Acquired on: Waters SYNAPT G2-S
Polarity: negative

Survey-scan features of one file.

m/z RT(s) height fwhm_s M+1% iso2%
174.956 83 1.6e3 36 - -
324.072 87 2.5e4 15 - -
188.002 87 1.4e4 15 8 -
232.028 87 1.1e4 15 7 -
167.035 87 5.1e3 15 - -
161.046 87 3.5e3 15 - -
328.045 87 3.1e3 15 - -
392.059 87 2.7e3 15 - -
216.033 87 1.9e3 15 - -
280.028 87 1.5e3 15 - -
108.046 87 1.3e3 20 - -
142.051 91 9.4e3 16 - -
198.041 91 3.2e3 20 - -
144.067 91 3.1e3 16 - -
202.018 91 1.7e3 20 - -
103.040 91 1.4e3 20 - -
319.067 94 1.9e4 15 12 -
182.045 94 1.6e4 20 9 -
197.045 94 1.3e4 23 - -
230.049 94 1.2e4 15 - -
204.981 94 1.0e4 15 7 6
138.056 94 1.0e4 12 - -
215.103 94 9.3e3 15 11 -
180.053 94 8.1e3 12 - -
341.049 94 2.8e3 32 - -
163.061 94 2.6e3 15 - -
265.033 94 2.2e3 28 - -
173.093 94 1.5e3 28 - -
439.019 94 1.4e3 28 - -
383.119 99 1.7e4 20 17 -
219.078 99 3.7e3 16 - -
405.101 99 2.0e3 16 - -
234.991 99 1.3e3 16 - -
181.037 103 1.5e5 13 - -
138.031 103 8.5e3 17 - -
385.063 103 7.5e3 20 - -
283.069 103 2.3e3 20 - -
317.052 103 2.0e3 17 - -
382.100 103 2.0e3 45 - -
355.089 103 1.9e3 28 - -
164.072 103 1.6e3 17 - -
165.042 107 1.1e5 17 - -
197.068 107 1.9e4 12 - -
310.115 107 7.3e3 17 - -
264.054 107 5.8e3 17 - -
147.067 107 4.6e3 20 - -
141.019 107 3.0e3 17 - -
315.071 107 2.5e3 32 - -
220.976 111 6.5e3 17 - -
301.056 111 4.5e3 17 - -
241.977 111 3.3e3 13 - -
164.036 111 1.9e3 20 - -
227.997 116 1.2e5 12 9 4
274.003 116 9.6e4 15 - -
168.030 116 5.7e4 12 - -
393.103 116 2.0e4 15 - -
357.082 116 1.5e4 15 - -
377.144 116 1.4e4 20 - -
148.040 116 1.3e4 15 - -
278.070 116 1.2e4 12 - -
232.976 116 1.0e4 15 - -
161.045 116 6.3e3 12 - -
249.007 116 5.3e3 20 - -
329.087 116 4.5e3 25 - -
379.064 116 3.4e3 25 - -
288.054 116 1.3e3 15 - -
370.077 119 3.7e5 17 - -
324.072 119 1.3e5 17 - -
303.072 119 7.6e4 12 - -
246.991 119 7.3e4 12 - -
204.981 119 5.5e4 12 - -
218.997 119 5.3e4 17 - -
233.012 119 2.4e4 20 - -
343.067 119 2.3e4 12 - -
167.035 119 2.2e4 17 - -
175.025 119 1.8e4 62 12 -
125.024 119 1.7e4 12 - -
113.024 119 1.5e4 46 - -
100.004 119 1.5e4 25 - -
227.104 119 7.0e3 12 - -
335.043 119 4.9e3 12 - -
379.160 119 4.5e3 29 - -
340.069 119 4.4e3 29 - -
248.988 119 3.9e3 15 - -
343.102 119 3.8e3 29 - -
162.056 119 3.2e3 25 - -
365.050 119 2.9e3 29 - -
258.008 119 2.8e3 20 - -
153.056 119 2.6e3 37 - -
277.038 119 2.6e3 32 - -
354.085 119 1.7e3 42 - -
403.123 119 1.3e3 25 - -
366.082 119 1.3e3 15 - -
375.129 123 3.0e5 16 14 -
194.046 123 2.2e5 12 - -
230.997 123 8.0e4 17 - -
361.149 123 6.8e4 32 16 -
150.056 123 6.7e4 12 - -
137.024 123 5.0e4 16 6 -
299.124 123 3.9e4 16 - -
111.009 123 2.6e4 16 - -
363.164 123 1.5e4 24 16 -
151.040 123 1.3e4 16 8 -
258.991 123 1.3e4 29 - -
341.088 123 1.0e4 24 - -
356.098 123 9.9e3 16 - -
211.061 123 7.3e3 29 - -
157.051 123 5.9e3 16 - -
413.107 123 5.7e3 16 - -
543.134 123 4.3e3 20 - -
427.123 123 3.8e3 29 - -
162.022 123 3.8e3 29 - -
291.018 123 3.7e3 29 - -
415.123 123 3.1e3 41 - -
145.050 123 3.0e3 25 - -
423.022 123 2.6e3 12 - -
217.108 123 2.5e3 32 - -
359.097 123 2.4e3 32 - -
529.119 123 2.4e3 17 - -
429.103 123 2.3e3 24 - -
393.138 123 2.1e3 25 - -
187.061 123 2.1e3 24 - -
431.155 123 1.8e3 29 - -
292.085 123 1.7e3 25 - -
391.123 123 1.5e3 32 - -
387.092 123 1.3e3 32 - -
188.986 128 1.5e6 20 - -
109.030 128 1.9e5 17 - -
303.017 128 1.3e5 17 - -
121.030 128 1.0e5 29 - -
309.118 128 8.9e4 25 - -
295.139 128 4.4e4 25 - -
181.050 128 3.1e4 17 - -
313.056 128 2.0e4 13 - -
305.033 128 1.4e4 17 - -
337.055 128 1.1e4 34 - -
291.053 128 4.7e3 22 - -
137.061 128 3.0e3 17 - -
179.035 128 3.0e3 32 - -
387.128 128 2.4e3 32 - -
418.178 128 1.3e3 32 - -
261.007 131 1.5e5 17 9 -
247.028 131 2.5e4 17 - -
304.085 131 2.2e4 17 - -
273.007 131 2.1e4 17 - -
199.098 131 1.6e4 17 - -
201.113 131 1.4e4 17 - -
277.002 131 9.4e3 17 - -
317.033 131 6.9e3 25 - -
163.040 131 6.3e3 17 - -
193.050 131 6.1e3 17 - -
339.071 131 3.4e3 20 - -
401.144 131 3.3e3 34 - -
169.087 131 2.1e3 25 - -
381.082 131 1.9e3 32 - -
405.176 131 1.7e3 12 - -
380.164 131 1.6e3 41 - -
228.087 131 1.5e3 25 - -
322.095 131 1.3e3 32 - -
172.991 136 4.5e5 22 - -
347.170 136 9.2e4 24 16 -
369.081 136 4.7e4 17 - -
359.134 136 1.4e4 25 - -
289.002 136 1.2e4 17 - -
369.027 136 1.2e4 29 - -
357.118 136 8.8e3 17 - -
160.040 136 7.1e3 29 - -
252.087 136 7.0e3 24 - -
391.063 136 5.8e3 17 - -
215.092 136 5.3e3 20 - -
259.118 136 5.0e3 17 - -
209.044 136 4.2e3 32 - -
220.062 136 3.8e3 49 - -
445.207 136 3.7e3 58 - -
419.191 136 3.2e3 25 - -
429.138 136 3.1e3 25 - -
385.112 136 2.4e3 22 - -
287.149 136 1.4e3 20 - -
257.102 136 1.3e3 58 - -
203.002 140 2.7e5 20 - -
218.996 140 1.7e5 17 - -
345.154 140 9.6e4 17 - -
245.012 140 9.3e4 17 9 -
240.981 140 5.2e4 20 - -
161.024 140 4.7e4 17 - -
371.097 140 3.3e4 20 19 -
275.022 140 2.1e4 29 - -
415.159 140 2.0e4 22 21 -
401.107 140 1.9e4 20 - -
377.144 140 1.8e4 17 16 -
409.152 140 9.6e3 25 - -
383.097 140 7.1e3 17 - -
419.153 140 5.4e3 17 - -
393.079 140 5.2e3 24 - -
399.128 140 4.4e3 20 - -
355.102 140 3.8e3 24 - -
135.045 140 3.1e3 29 - -
333.118 140 2.4e3 17 - -
431.227 140 1.8e3 29 - -
315.018 140 1.7e3 20 - -
